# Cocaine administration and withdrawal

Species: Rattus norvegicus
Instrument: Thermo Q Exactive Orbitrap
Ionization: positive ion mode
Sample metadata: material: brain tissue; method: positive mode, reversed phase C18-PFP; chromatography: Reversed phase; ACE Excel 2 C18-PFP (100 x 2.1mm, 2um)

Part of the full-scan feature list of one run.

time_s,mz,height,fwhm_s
88,191.2,2.9e4,6
88,215.2,3.8e4,2
88,439.8,3.7e4,2
88,164.1,3.3e4,2
89,551.0,9.1e4,1
89,138.2,7.9e4,2
89,83.0,4.1e4,4
89,176.2,3.5e4,2
89,417.3,3.2e4,3
89,89.3,1.1e5,2
89,698.8,8.5e4,2
89,804.5,6.2e4,2
89,670.2,4.8e4,1
89,966.6,4.2e4,2
89,431.2,3.5e4,4
89,302.9,3.3e4,2
89,166.2,2.9e4,3
90,564.9,5.2e4,3
90,666.9,3.7e4,2
90,561.8,1.2e5,2
90,223.7,1.1e5,2
90,667.3,3.6e4,2
90,297.0,3.4e4,2
90,299.4,3.3e4,3
90,662.3,3.0e4,2
90,192.0,9.9e4,3
91,323.0,5.4e4,2
91,191.2,3.0e4,3
91,510.1,9.9e4,2
91,380.0,6.2e4,3
91,375.1,5.3e4,2
91,438.1,5.0e4,2
91,397.2,4.1e4,2
91,387.7,2.7e4,2
92,257.1,7.6e4,2
92,105.2,3.5e4,10
92,586.1,3.1e4,3
92,276.3,2.9e4,3
92,249.0,2.9e4,4
92,540.2,4.9e4,2
92,146.2,4.5e4,18
92,203.1,2.8e4,2
93,405.5,7.6e4,2
93,223.1,4.8e4,4
93,289.9,2.9e4,2
93,140.2,4.3e4,2
93,317.0,2.9e4,2
93,284.0,3.9e4,2
93,253.1,3.4e4,2
93,178.1,2.8e4,2
94,271.1,6.5e4,2
94,318.1,4.4e4,2
94,364.1,3.1e4,15
94,310.2,8.2e4,6
94,110.2,6.1e4,12
94,237.2,4.4e4,2
95,182.1,3.1e4,18
95,194.2,1.0e5,3
95,243.2,6.3e4,2
95,504.5,4.7e4,2
95,226.2,4.3e4,2
95,586.5,3.8e4,2
95,485.5,3.7e4,3
95,189.1,3.5e4,6
95,504.0,3.3e4,4
95,472.6,2.9e4,1
95,190.2,2.8e4,5
95,417.2,2.8e4,2
96,456.0,9.3e4,5
96,467.0,2.7e4,2
96,221.1,4.1e4,2
96,335.1,4.1e4,2
97,378.1,3.4e4,8
97,393.1,2.8e4,4
97,259.0,6.1e4,2
97,455.3,4.2e4,2
97,239.1,3.7e4,4
97,123.1,3.2e4,20
97,227.9,6.1e4,3
97,253.2,5.7e4,2
97,427.3,4.1e4,2
97,339.1,3.0e4,2
97,389.1,2.9e4,2
98,234.1,6.0e4,5
98,264.1,4.4e4,4
98,311.2,2.8e4,7
98,214.2,3.2e4,2
98,164.1,3.1e4,18
99,168.2,8.9e4,4
99,215.0,3.2e4,4
99,144.2,5.0e4,3
100,186.1,1.2e5,19
100,298.1,3.3e4,2
100,479.4,2.7e4,2
100,412.0,6.6e4,2
100,224.1,4.9e4,11
100,152.2,3.5e4,19
100,293.1,3.1e4,4
100,482.1,3.6e4,2
100,319.3,2.9e4,6
101,217.1,6.3e4,7
101,348.2,6.1e4,6
101,423.2,5.4e4,2
101,404.2,3.6e4,2
102,100.2,6.5e4,3
102,414.1,3.7e4,3
102,366.1,1.1e5,2
102,413.2,6.9e4,3
102,150.1,5.9e4,3
103,243.3,1.2e5,2
103,192.1,4.2e4,3
103,269.1,3.1e4,2
103,485.4,3.0e4,2
103,83.0,2.8e4,3
104,384.9,3.3e4,3
104,292.3,3.1e4,2
105,283.0,9.6e4,2
105,216.1,9.2e4,2
105,249.1,9.1e4,2
105,301.1,6.2e4,3
105,346.1,8.0e4,12
105,204.1,3.6e4,6
105,161.1,2.8e4,15
106,250.1,1.0e5,2
106,201.0,6.4e4,3
106,220.1,5.4e4,3
106,184.1,4.8e4,3
106,357.8,4.5e4,2
106,228.2,3.0e4,3
106,195.1,9.4e4,7
106,200.1,2.8e4,19
107,458.2,6.5e4,4
107,222.1,3.5e4,6
107,457.9,3.9e4,4
107,610.3,3.5e4,3
108,333.2,3.5e4,2
108,185.2,7.2e4,18
108,279.1,4.5e4,3
109,251.2,1.0e5,2
109,257.1,7.4e4,2
109,384.8,6.1e4,2
109,505.8,2.8e4,3
109,95.5,9.7e4,11
109,218.1,7.0e4,2
109,452.0,3.0e4,3
110,172.3,1.1e5,2
110,586.7,6.6e4,2
110,128.3,6.5e4,2
110,234.0,4.7e4,6
110,532.7,4.2e4,1
110,286.9,4.1e4,2
110,532.0,3.5e4,1
110,346.1,1.1e5,2
110,345.3,5.9e4,2
110,171.1,3.8e4,20
110,342.0,3.5e4,2
110,452.2,2.8e4,3
111,336.7,6.0e4,2
111,243.3,5.5e4,2
112,333.8,7.7e4,2
112,415.8,4.5e4,2
112,713.9,4.5e4,2
112,264.2,3.7e4,2
112,660.2,3.5e4,3
112,246.2,3.2e4,3
112,514.9,2.8e4,2
112,226.0,7.9e4,2
112,362.1,6.0e4,3
112,296.9,3.3e4,2
112,83.0,3.2e4,4
112,442.9,2.9e4,4
112,300.1,2.7e4,3
112,277.1,1.2e5,2
112,100.2,4.7e4,4
112,525.7,4.3e4,2
112,311.2,4.0e4,2
112,310.1,3.1e4,6
112,251.1,2.9e4,3
113,203.1,5.5e4,2
113,221.1,4.7e4,3
114,404.1,9.3e4,3
114,628.5,2.9e4,1
114,629.4,4.1e4,2
114,653.5,3.9e4,2
114,553.1,3.5e4,2
114,160.2,3.4e4,3
114,436.0,5.5e4,3
114,490.1,4.6e4,3
115,418.1,9.3e4,2
115,478.8,5.7e4,2
115,607.0,4.5e4,2
115,398.1,3.3e4,3
115,384.8,9.8e4,2
115,257.1,8.2e4,2
115,428.6,7.7e4,2
115,551.0,6.5e4,2
115,462.5,3.2e4,2
116,210.0,7.3e4,3
116,352.1,7.1e4,7
116,192.1,2.8e4,5
117,189.2,1.1e5,2
117,216.2,6.0e4,2
117,536.2,5.8e4,2
117,514.0,5.3e4,2
117,212.1,8.8e4,5
117,382.2,8.4e4,2
117,217.1,5.4e4,18
117,219.2,3.8e4,3
117,226.2,3.3e4,2
117,95.5,1.0e5,4
117,298.1,3.7e4,3
117,246.2,3.1e4,2
117,351.3,3.1e4,4
118,263.9,4.3e4,1
118,176.1,3.0e4,3
118,150.1,1.2e5,2
118,434.3,4.5e4,2
118,234.1,4.2e4,5
118,165.0,4.1e4,3
118,435.0,3.7e4,2
118,155.2,3.2e4,39
118,290.1,3.0e4,3
118,402.2,2.7e4,2
119,249.2,8.0e4,9
119,445.9,2.7e4,2
119,403.7,3.3e4,3
119,373.1,3.0e4,5
120,593.9,1.2e5,2
120,601.4,1.0e5,2
120,437.9,8.5e4,1
120,242.2,7.8e4,2
120,281.0,5.9e4,2
120,361.5,4.9e4,2
120,350.7,4.2e4,2
120,901.7,3.0e4,2
120,602.4,8.8e4,2
120,492.1,6.7e4,3
120,238.2,4.9e4,2
120,319.1,4.4e4,2
120,83.0,2.9e4,3
120,280.3,2.9e4,2
121,237.2,3.2e4,2
121,576.9,7.3e4,2
121,519.9,7.0e4,2
121,382.0,5.3e4,2
121,184.2,4.7e4,3
121,631.1,3.5e4,3
121,203.2,3.2e4,3
121,576.2,3.0e4,2
121,379.0,2.8e4,2
122,473.3,9.3e4,2
122,740.7,8.6e4,2
122,630.5,6.0e4,2
122,731.7,4.2e4,2
122,204.2,3.3e4,10
122,466.0,3.0e4,3
122,488.9,2.9e4,2
122,386.2,1.2e5,3
122,257.1,6.8e4,2
122,380.2,6.2e4,3
122,698.9,4.6e4,2
122,756.5,4.0e4,2
122,381.0,4.0e4,3
122,342.0,1.1e5,2
122,545.9,6.9e4,2
122,409.6,3.7e4,4
123,420.2,8.2e4,2
123,232.2,7.2e4,2
123,201.0,5.4e4,3
123,428.0,4.4e4,2
123,315.2,3.7e4,3
123,233.2,3.2e4,3
123,212.1,1.2e5,2
123,229.0,8.9e4,2
123,213.0,4.8e4,3
123,351.3,3.3e4,2
123,230.0,3.1e4,2
123,263.9,3.0e4,2
123,629.5,3.0e4,3
124,598.0,5.0e4,2
124,526.5,3.6e4,2
124,293.3,3.6e4,2
124,448.0,3.1e4,3
124,551.0,5.9e4,2
124,457.9,4.4e4,3
124,261.1,3.9e4,2
124,429.1,3.5e4,2
125,657.4,5.8e4,2
125,152.2,4.8e4,19
125,746.6,3.0e4,2
125,237.2,8.5e4,2
125,187.0,4.8e4,19
125,484.6,3.6e4,2
126,368.1,6.0e4,2
126,509.7,5.1e4,2
126,645.6,3.8e4,2
126,510.4,3.0e4,3
126,482.4,2.7e4,2
127,357.3,8.4e4,3
127,375.0,8.3e4,3
127,367.4,5.7e4,2
127,744.0,4.4e4,2
127,228.2,4.0e4,8
127,374.1,3.5e4,3
127,553.2,2.7e4,2
127,295.1,7.3e4,2
127,163.1,7.0e4,18
127,380.4,3.0e4,2
127,180.2,8.5e4,18
127,423.5,4.3e4,2
127,280.0,3.1e4,5
128,258.9,6.7e4,3
128,393.2,3.4e4,2
128,258.6,3.8e4,4
128,445.8,3.2e4,4
128,264.0,3.1e4,2
129,501.1,3.5e4,4
129,253.2,5.6e4,2
129,499.1,4.6e4,2
129,218.1,2.7e4,8
130,474.7,2.8e4,2
130,301.3,5.1e4,3
130,192.2,5.0e4,2
130,193.3,4.2e4,2
130,270.0,3.1e4,2
131,435.9,6.3e4,3
131,300.3,6.0e4,2
131,404.2,4.8e4,2
131,403.0,3.8e4,2
131,191.3,3.5e4,2
131,413.1,1.1e5,2
131,743.4,5.0e4,1
131,399.1,6.6e4,2
131,916.6,4.1e4,2
131,83.0,3.9e4,4
131,666.0,3.8e4,2
131,824.8,3.3e4,3
131,265.9,3.2e4,2
132,817.4,1.1e5,2
132,707.2,1.0e5,2
132,397.8,5.9e4,2
132,264.8,4.5e4,2
132,354.7,3.5e4,2
132,318.1,3.1e4,3
132,507.7,2.9e4,3
132,490.9,2.7e4,2
132,431.0,1.2e5,2
132,707.7,8.5e4,3
132,223.2,8.5e4,3
132,281.2,7.7e4,2
132,706.9,7.6e4,3
132,808.0,3.9e4,3
132,349.0,3.9e4,3
132,919.0,3.5e4,2
132,335.7,3.3e4,2
132,443.1,3.1e4,2
133,354.2,6.9e4,2
133,117.2,6.4e4,8
133,372.5,3.5e4,5
133,239.2,5.2e4,2
133,261.2,5.0e4,2
133,164.1,4.6e4,2
133,147.1,4.4e4,12
134,456.5,6.5e4,2
134,488.5,3.6e4,2
134,195.1,7.7e4,20
134,457.4,5.8e4,2
134,646.0,5.6e4,2
134,124.2,3.7e4,21
134,499.4,2.8e4,2
135,295.0,7.2e4,2
135,441.9,4.7e4,2
135,168.1,4.4e4,3
135,495.0,4.0e4,2
135,552.1,3.2e4,2
136,464.3,2.8e4,3
136,301.3,1.1e5,2
136,95.4,9.8e4,7
136,302.3,4.2e4,3
136,229.2,4.0e4,7
137,324.2,5.3e4,2
137,650.7,3.3e4,3
137,446.2,3.3e4,3
137,402.0,3.1e4,3
137,481.9,5.6e4,2
137,764.6,4.3e4,2
138,253.2,3.1e4,7
139,300.3,8.7e4,2
139,129.2,3.4e4,29
139,522.2,2.9e4,2
139,373.0,2.9e4,2
139,582.2,2.7e4,3
139,508.0,1.1e5,2
139,206.1,5.3e4,3
139,222.1,4.9e4,2
139,356.1,3.8e4,2
139,221.1,3.3e4,9
139,477.0,2.9e4,3
139,243.0,2.8e4,3
140,476.5,3.0e4,2
